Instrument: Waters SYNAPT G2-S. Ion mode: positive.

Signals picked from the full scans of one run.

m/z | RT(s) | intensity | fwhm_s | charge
269.136 | 192 | 2.4e3 | 4 | -
573.088 | 192 | 1.8e3 | 6 | -
211.133 | 192 | 1.1e3 | 3 | -
123.045 | 192 | 8.1e2 | 8 | -
123.117 | 192 | 5.2e2 | 16 | -
358.222 | 192 | 4.3e2 | 4 | -
413.997 | 192 | 3.6e2 | 8 | -
257.082 | 193 | 2.7e3 | 12 | -
165.128 | 193 | 1.2e3 | 6 | -
1133.117 | 193 | 8.0e2 | 6 | -
139.112 | 193 | 3.9e2 | 9 | -
191.144 | 194 | 4.1e3 | 5 | -
110.061 | 194 | 4.1e3 | 5 | -
240.160 | 194 | 4.0e3 | 6 | 1
121.102 | 194 | 4.0e3 | 5 | -
135.117 | 194 | 2.6e3 | 5 | -
173.133 | 194 | 1.6e3 | 6 | -
294.110 | 194 | 1.4e3 | 4 | -
209.154 | 194 | 1.3e3 | 5 | -
1132.783 | 194 | 1.2e3 | 6 | -
1132.446 | 194 | 1.2e3 | 6 | 1
119.086 | 194 | 1.1e3 | 6 | -
220.135 | 194 | 7.5e2 | 6 | -
175.076 | 194 | 3.7e2 | 18 | -
335.022 | 196 | 6.5e3 | 18 | 1
287.197 | 196 | 4.4e3 | 5 | -
309.179 | 196 | 3.2e3 | 7 | -
353.033 | 196 | 1.9e3 | 18 | 1
145.102 | 196 | 1.3e3 | 9 | -
425.179 | 196 | 7.8e2 | 6 | -
376.222 | 196 | 6.5e2 | 18 | -
193.087 | 196 | 4.8e2 | 9 | -
210.150 | 196 | 4.6e2 | 6 | -
339.019 | 196 | 3.8e2 | 9 | -
159.117 | 196 | 3.4e2 | 9 | -
235.133 | 197 | 2.7e3 | 19 | -
217.123 | 197 | 2.5e3 | 5 | -
275.126 | 197 | 1.9e3 | 5 | -
189.127 | 197 | 1.5e3 | 6 | -
207.138 | 197 | 1.1e3 | 7 | -
306.132 | 197 | 8.5e2 | 8 | -
171.117 | 197 | 8.5e2 | 4 | -
267.139 | 197 | 5.4e2 | 14 | -
163.076 | 197 | 3.9e2 | 21 | -
357.003 | 197 | 3.4e2 | 9 | -
331.082 | 198 | 4.8e3 | 5 | -
266.139 | 198 | 4.0e3 | 6 | -
257.080 | 198 | 2.4e3 | 11 | -
859.192 | 198 | 1.7e3 | 6 | 1
149.097 | 198 | 1.6e3 | 7 | -
151.076 | 198 | 3.5e2 | 7 | -
412.143 | 199 | 5.1e3 | 3 | -
477.103 | 199 | 4.1e3 | 4 | -
181.123 | 199 | 3.8e3 | 4 | -
396.111 | 199 | 2.7e3 | 5 | -
224.129 | 199 | 6.4e2 | 5 | -
163.040 | 199 | 3.3e2 | 9 | -
415.164 | 200 | 4.2e3 | 4 | -
227.060 | 200 | 2.2e3 | 6 | -
280.152 | 200 | 1.9e3 | 4 | -
301.071 | 200 | 1.3e3 | 5 | -
330.136 | 200 | 5.2e2 | 10 | -
278.051 | 200 | 5.0e2 | 19 | -
359.021 | 200 | 4.5e2 | 10 | -
337.038 | 201 | 3.9e3 | 21 | 1
211.094 | 201 | 1.9e3 | 5 | -
216.139 | 201 | 1.6e3 | 5 | -
161.060 | 201 | 1.5e3 | 4 | -
418.280 | 201 | 9.0e2 | 6 | -
233.117 | 201 | 8.6e2 | 14 | -
145.068 | 201 | 5.5e2 | 4 | -
252.160 | 201 | 4.7e2 | 9 | -
235.169 | 201 | 4.7e2 | 14 | -
197.129 | 202 | 5.8e3 | 4 | -
261.121 | 202 | 4.6e3 | 4 | -
227.176 | 202 | 2.3e3 | 4 | -
311.183 | 202 | 1.5e3 | 4 | -
287.092 | 202 | 1.1e3 | 7 | -
354.227 | 202 | 6.9e2 | 4 | -
612.229 | 202 | 5.9e2 | 4 | -
265.106 | 202 | 5.6e2 | 6 | -
295.152 | 203 | 1.5e3 | 7 | -
337.159 | 203 | 1.1e3 | 4 | -
202.051 | 203 | 7.4e2 | 4 | -
265.142 | 203 | 6.7e2 | 7 | -
374.254 | 203 | 4.4e2 | 5 | -
207.101 | 203 | 4.4e2 | 9 | -
307.058 | 203 | 4.2e2 | 12 | -
145.030 | 203 | 3.6e2 | 11 | -
231.137 | 204 | 3.8e2 | 6 | -
197.081 | 205 | 5.6e3 | 5 | -
460.211 | 205 | 2.2e3 | 4 | -
311.149 | 205 | 1.5e3 | 7 | -
463.088 | 205 | 9.6e2 | 8 | -
1162.531 | 205 | 5.4e2 | 15 | 2
192.102 | 205 | 4.8e2 | 9 | -
279.159 | 205 | 3.7e2 | 20 | -
293.138 | 206 | 5.2e3 | 5 | -
130.066 | 206 | 4.1e3 | 4 | -
509.163 | 206 | 2.8e3 | 5 | -
282.181 | 206 | 2.8e3 | 4 | -
541.802 | 206 | 2.0e3 | 5 | 2
358.223 | 206 | 1.9e3 | 5 | -
304.212 | 206 | 1.3e3 | 4 | -
165.091 | 206 | 1.2e3 | 4 | -
197.117 | 206 | 7.8e2 | 5 | -
137.096 | 206 | 5.1e2 | 18 | -
238.106 | 207 | 6.6e3 | 5 | 1
141.092 | 207 | 3.5e3 | 4 | -
193.086 | 207 | 2.4e3 | 4 | -
170.118 | 207 | 1.9e3 | 3 | -
216.123 | 207 | 1.6e3 | 3 | -
254.072 | 207 | 8.4e2 | 4 | -
151.076 | 207 | 8.0e2 | 4 | -
829.182 | 207 | 4.8e2 | 16 | -
137.060 | 207 | 3.5e2 | 8 | -
229.122 | 208 | 2.4e3 | 4 | -
247.133 | 208 | 2.4e3 | 6 | -
219.138 | 208 | 1.5e3 | 5 | -
198.112 | 208 | 1.1e3 | 5 | -
1162.866 | 208 | 5.9e2 | 15 | -
205.123 | 208 | 5.6e2 | 25 | -
121.065 | 208 | 5.3e2 | 12 | -
177.092 | 208 | 4.0e2 | 7 | -
360.064 | 209 | 1.6e3 | 4 | -
252.121 | 209 | 1.1e3 | 3 | -
303.087 | 209 | 8.4e2 | 4 | -
230.138 | 209 | 6.7e2 | 5 | -
344.152 | 209 | 5.9e2 | 5 | -
248.129 | 209 | 5.7e2 | 20 | -
996.885 | 209 | 5.4e2 | 18 | -
321.168 | 209 | 4.6e2 | 6 | -
218.079 | 210 | 7.0e3 | 5 | -
233.141 | 210 | 5.1e3 | 5 | -
275.126 | 210 | 3.9e3 | 5 | -
235.133 | 210 | 3.4e3 | 5 | -
106.066 | 210 | 3.3e3 | 5 | -
173.083 | 210 | 3.2e3 | 5 | -
411.162 | 210 | 2.6e3 | 5 | -
122.097 | 210 | 2.5e3 | 5 | -
144.081 | 210 | 2.1e3 | 6 | -
356.244 | 210 | 1.7e3 | 5 | -
1162.363 | 210 | 4.8e2 | 11 | 3
178.087 | 210 | 4.5e2 | 10 | -
195.100 | 212 | 2.0e3 | 5 | -
109.102 | 212 | 1.3e3 | 5 | -
205.086 | 212 | 7.7e2 | 5 | -
262.111 | 212 | 6.7e2 | 17 | -
195.138 | 212 | 4.6e2 | 16 | -
203.143 | 212 | 3.6e2 | 18 | -
162.023 | 213 | 4.3e3 | 5 | -
285.076 | 213 | 4.1e3 | 22 | 1
385.184 | 213 | 1.7e3 | 6 | -
413.141 | 213 | 5.9e2 | 10 | -
278.137 | 214 | 4.2e3 | 8 | 1
163.113 | 214 | 1.4e3 | 8 | -
252.160 | 214 | 1.3e3 | 6 | -
181.123 | 214 | 1.0e3 | 8 | -
339.177 | 214 | 5.3e2 | 18 | -
249.148 | 214 | 3.9e2 | 13 | -
123.117 | 214 | 3.7e2 | 13 | -
133.102 | 215 | 5.4e3 | 4 | -
256.155 | 215 | 4.5e3 | 5 | -
211.170 | 215 | 4.2e3 | 4 | -
193.159 | 215 | 4.0e3 | 4 | -
119.086 | 215 | 2.8e3 | 4 | -
425.153 | 215 | 2.6e3 | 8 | -
369.190 | 215 | 2.3e3 | 4 | -
557.067 | 215 | 2.2e3 | 4 | -
387.201 | 215 | 1.9e3 | 4 | -
238.144 | 215 | 1.4e3 | 5 | -
233.152 | 215 | 1.1e3 | 4 | -
374.254 | 215 | 1.1e3 | 10 | -
135.117 | 215 | 1.0e3 | 4 | -
215.071 | 215 | 5.9e2 | 4 | -
996.597 | 215 | 5.3e2 | 12 | -
277.142 | 215 | 5.0e2 | 12 | -
158.097 | 215 | 4.3e2 | 6 | -
257.081 | 215 | 4.1e2 | 15 | -
263.164 | 215 | 3.2e2 | 4 | -
153.091 | 216 | 2.2e3 | 4 | -
344.197 | 216 | 1.6e3 | 5 | -
369.115 | 216 | 1.5e3 | 5 | -
125.097 | 216 | 8.5e2 | 5 | -
226.144 | 216 | 3.2e2 | 5 | -
308.147 | 217 | 3.5e3 | 5 | 1
294.131 | 217 | 2.4e3 | 5 | -
254.139 | 217 | 2.4e3 | 6 | -
341.218 | 217 | 2.4e3 | 4 | -
179.107 | 217 | 2.2e3 | 5 | -
151.112 | 217 | 1.3e3 | 5 | -
268.154 | 217 | 1.1e3 | 4 | -
272.150 | 217 | 1.0e3 | 5 | -
207.065 | 217 | 7.6e2 | 5 | -
210.115 | 217 | 5.1e2 | 6 | -
461.108 | 218 | 5.1e3 | 4 | 1
337.161 | 218 | 8.4e2 | 4 | -
372.238 | 219 | 5.6e3 | 5 | 1
265.142 | 219 | 1.2e3 | 6 | -
107.050 | 219 | 6.2e2 | 11 | -
194.118 | 219 | 4.8e2 | 9 | -
165.128 | 219 | 4.7e2 | 11 | -
225.150 | 219 | 4.2e2 | 4 | -
231.138 | 219 | 3.6e2 | 11 | -
351.017 | 221 | 2.1e3 | 28 | -
137.060 | 221 | 5.0e2 | 9 | -
287.056 | 221 | 5.0e2 | 8 | -
357.004 | 221 | 4.3e2 | 15 | -
207.102 | 222 | 1.7e3 | 6 | -
416.264 | 222 | 1.3e3 | 5 | -
328.211 | 222 | 1.3e3 | 5 | -
269.135 | 222 | 4.9e2 | 4 | -
189.092 | 222 | 4.2e2 | 10 | -
239.139 | 223 | 3.9e3 | 4 | -
134.097 | 223 | 2.8e3 | 4 | -
249.147 | 223 | 2.5e3 | 5 | -
176.107 | 223 | 2.0e3 | 5 | -
319.106 | 223 | 1.8e3 | 4 | -
221.129 | 223 | 1.6e3 | 4 | -
179.143 | 223 | 4.6e2 | 6 | -
161.097 | 223 | 4.3e2 | 9 | -
247.132 | 223 | 4.2e2 | 8 | -
148.113 | 224 | 1.8e3 | 4 | -
267.121 | 224 | 1.6e3 | 8 | -
195.101 | 224 | 1.3e3 | 6 | -
297.168 | 224 | 1.0e3 | 10 | -
163.076 | 224 | 8.7e2 | 8 | -
173.133 | 224 | 8.3e2 | 6 | -
193.134 | 224 | 6.1e2 | 4 | -
137.097 | 224 | 5.2e2 | 4 | -
195.138 | 225 | 6.1e3 | 5 | 1
561.314 | 225 | 5.9e3 | 5 | -
181.086 | 225 | 5.3e3 | 5 | -
118.050 | 225 | 4.7e3 | 5 | -
253.144 | 225 | 4.6e3 | 5 | -
217.123 | 225 | 4.3e3 | 5 | -
133.102 | 225 | 4.1e3 | 5 | -
308.124 | 225 | 3.3e3 | 5 | 1
135.081 | 225 | 3.0e3 | 5 | -
189.127 | 225 | 2.9e3 | 6 | -
193.122 | 225 | 2.8e3 | 5 | -
159.117 | 225 | 2.3e3 | 5 | -
182.082 | 225 | 1.9e3 | 5 | -
207.138 | 225 | 1.9e3 | 5 | -
323.183 | 225 | 1.8e3 | 6 | -
151.112 | 225 | 1.8e3 | 5 | -
309.110 | 225 | 1.6e3 | 6 | -
107.086 | 225 | 1.6e3 | 5 | -
308.117 | 225 | 1.3e3 | 6 | -
279.094 | 225 | 1.1e3 | 66 | -
131.086 | 225 | 9.2e2 | 7 | -
275.125 | 225 | 8.8e2 | 6 | -
121.102 | 225 | 8.5e2 | 7 | -
175.112 | 225 | 7.2e2 | 15 | -
123.081 | 225 | 7.1e2 | 8 | -
117.071 | 225 | 6.1e2 | 4 | -
161.133 | 225 | 4.0e2 | 8 | -
495.238 | 226 | 4.8e3 | 5 | -
210.111 | 226 | 2.8e3 | 5 | -
311.144 | 226 | 1.5e3 | 5 | -
226.075 | 226 | 1.5e3 | 5 | -
291.119 | 226 | 1.1e3 | 7 | -
286.108 | 226 | 9.3e2 | 6 | -
147.081 | 226 | 9.2e2 | 7 | -
193.086 | 226 | 6.7e2 | 7 | -
289.118 | 226 | 4.3e2 | 8 | -
223.133 | 226 | 3.8e2 | 11 | -
329.066 | 226 | 3.6e2 | 22 | -
209.118 | 228 | 5.0e3 | 5 | -
411.163 | 228 | 2.4e3 | 5 | -
191.144 | 228 | 1.4e3 | 8 | -
209.154 | 228 | 8.1e2 | 5 | -
293.042 | 228 | 5.5e2 | 16 | -
263.165 | 228 | 3.7e2 | 7 | -
507.113 | 229 | 4.5e3 | 5 | -
331.082 | 229 | 1.8e3 | 5 | -
253.156 | 229 | 1.7e3 | 3 | -
163.112 | 229 | 1.1e3 | 10 | -
397.180 | 229 | 1.1e3 | 5 | -
455.189 | 229 | 6.3e2 | 5 | -
859.194 | 229 | 5.2e2 | 30 | -
125.097 | 230 | 5.7e3 | 4 | -
220.137 | 230 | 3.7e3 | 4 | -
143.107 | 230 | 1.6e3 | 4 | -
278.137 | 230 | 1.2e3 | 7 | -
238.144 | 230 | 1.1e3 | 7 | -
156.066 | 230 | 1.1e3 | 7 | -
251.165 | 231 | 4.1e3 | 5 | -
321.169 | 231 | 6.5e2 | 13 | -
237.111 | 231 | 5.5e2 | 13 | -
352.020 | 231 | 3.3e2 | 24 | -
249.074 | 232 | 6.8e3 | 4 | -
167.071 | 232 | 4.8e3 | 4 | -
291.157 | 232 | 4.3e3 | 5 | -
121.065 | 232 | 3.3e3 | 4 | -
233.154 | 232 | 2.5e3 | 5 | -
249.147 | 232 | 2.4e3 | 4 | 1
309.168 | 232 | 1.0e3 | 8 | -
473.233 | 232 | 7.3e2 | 4 | -
337.163 | 232 | 5.7e2 | 17 | -
203.143 | 232 | 3.4e2 | 7 | -
247.133 | 233 | 4.4e3 | 4 | 1
265.144 | 233 | 3.5e3 | 4 | -
293.136 | 233 | 3.3e3 | 5 | -
477.103 | 233 | 2.3e3 | 5 | -
219.138 | 233 | 2.0e3 | 4 | -
343.224 | 233 | 1.3e3 | 4 | -
201.127 | 233 | 1.1e3 | 4 | -
229.122 | 233 | 1.0e3 | 4 | -
262.105 | 233 | 9.9e2 | 3 | -
197.118 | 233 | 6.4e2 | 6 | -
301.071 | 233 | 4.8e2 | 12 | -
829.183 | 233 | 3.7e2 | 15 | -
376.270 | 234 | 3.5e3 | 4 | -
266.140 | 234 | 3.0e3 | 5 | 1
582.218 | 234 | 2.7e3 | 5 | 1
263.128 | 234 | 2.2e3 | 6 | -
370.223 | 234 | 1.6e3 | 4 | -
437.172 | 234 | 1.4e3 | 4 | -
217.123 | 234 | 1.0e3 | 5 | -
288.123 | 234 | 6.6e2 | 3 | -
385.152 | 234 | 6.3e2 | 4 | -
194.118 | 234 | 4.7e2 | 13 | -
416.265 | 235 | 4.1e3 | 4 | 1
306.132 | 235 | 1.9e3 | 5 | -
357.088 | 235 | 1.5e3 | 9 | -
398.254 | 235 | 1.2e3 | 5 | -
245.118 | 235 | 1.1e3 | 5 | -
344.244 | 235 | 1.1e3 | 4 | -
538.231 | 235 | 1.0e3 | 7 | -
409.022 | 235 | 9.8e2 | 25 | -
323.183 | 235 | 7.9e2 | 5 | -
177.164 | 235 | 4.3e2 | 8 | -
279.159 | 235 | 3.3e2 | 8 | -
516.249 | 236 | 2.8e3 | 7 | 1
357.213 | 236 | 6.8e2 | 10 | -
237.149 | 236 | 4.7e2 | 10 | -
277.603 | 236 | 3.8e2 | 6 | -
395.164 | 237 | 1.5e3 | 4 | -
316.212 | 237 | 6.6e2 | 7 | -
291.122 | 237 | 5.5e2 | 9 | -
461.108 | 238 | 2.3e3 | 4 | -
285.076 | 238 | 1.5e3 | 5 | -
277.142 | 238 | 9.9e2 | 5 | -
458.173 | 238 | 5.6e2 | 11 | -
249.147 | 239 | 1.8e3 | 5 | -
137.061 | 239 | 7.6e2 | 5 | -
335.147 | 239 | 4.6e2 | 16 | -
308.147 | 240 | 1.1e3 | 5 | -
371.168 | 240 | 1.0e3 | 5 | -
347.234 | 240 | 7.0e2 | 4 | -
385.184 | 240 | 6.8e2 | 8 | -
799.172 | 240 | 5.9e2 | 20 | 1
164.108 | 241 | 3.2e3 | 6 | -
272.060 | 241 | 2.0e3 | 5 | -
295.152 | 241 | 1.8e3 | 9 | 1
248.089 | 242 | 1.7e3 | 5 | -
166.087 | 242 | 1.6e3 | 5 | -
325.145 | 242 | 1.2e3 | 5 | -
428.138 | 242 | 7.5e2 | 6 | -
285.151 | 242 | 5.2e2 | 7 | -
392.228 | 244 | 5.7e3 | 5 | -
413.155 | 244 | 4.7e3 | 4 | -
177.128 | 244 | 2.7e3 | 5 | -
224.128 | 244 | 2.7e3 | 4 | -
325.176 | 244 | 2.5e3 | 5 | -
149.132 | 244 | 1.6e3 | 5 | -
107.086 | 244 | 1.6e3 | 5 | -
581.272 | 244 | 1.5e3 | 5 | -
295.188 | 244 | 1.4e3 | 6 | -
133.102 | 244 | 1.3e3 | 6 | -
121.102 | 244 | 1.1e3 | 7 | -
159.117 | 244 | 9.9e2 | 6 | -
307.166 | 244 | 9.6e2 | 5 | -
139.076 | 244 | 9.0e2 | 5 | -
375.201 | 244 | 8.9e2 | 5 | -
463.087 | 244 | 8.8e2 | 6 | -
213.148 | 244 | 8.6e2 | 5 | -
118.066 | 244 | 7.4e2 | 7 | -
321.168 | 244 | 6.3e2 | 8 | -
287.055 | 244 | 6.2e2 | 8 | -
415.192 | 244 | 5.9e2 | 5 | -
253.179 | 244 | 4.2e2 | 11 | -
301.072 | 244 | 4.2e2 | 11 | -
179.070 | 244 | 3.8e2 | 9 | -
265.143 | 245 | 3.2e3 | 6 | -
444.223 | 245 | 2.8e3 | 4 | -
449.178 | 245 | 2.6e3 | 5 | -
149.098 | 245 | 2.0e3 | 7 | -
223.169 | 245 | 1.7e3 | 5 | -
258.170 | 245 | 1.3e3 | 3 | -
165.091 | 245 | 1.2e3 | 6 | -
247.133 | 245 | 9.9e2 | 5 | -
249.111 | 245 | 9.0e2 | 6 | -
339.179 | 245 | 7.3e2 | 17 | -
131.087 | 245 | 6.1e2 | 11 | -
205.123 | 245 | 5.1e2 | 15 | -
297.168 | 245 | 4.8e2 | 11 | -
223.133 | 245 | 4.1e2 | 12 | -
123.081 | 245 | 3.4e2 | 6 | -
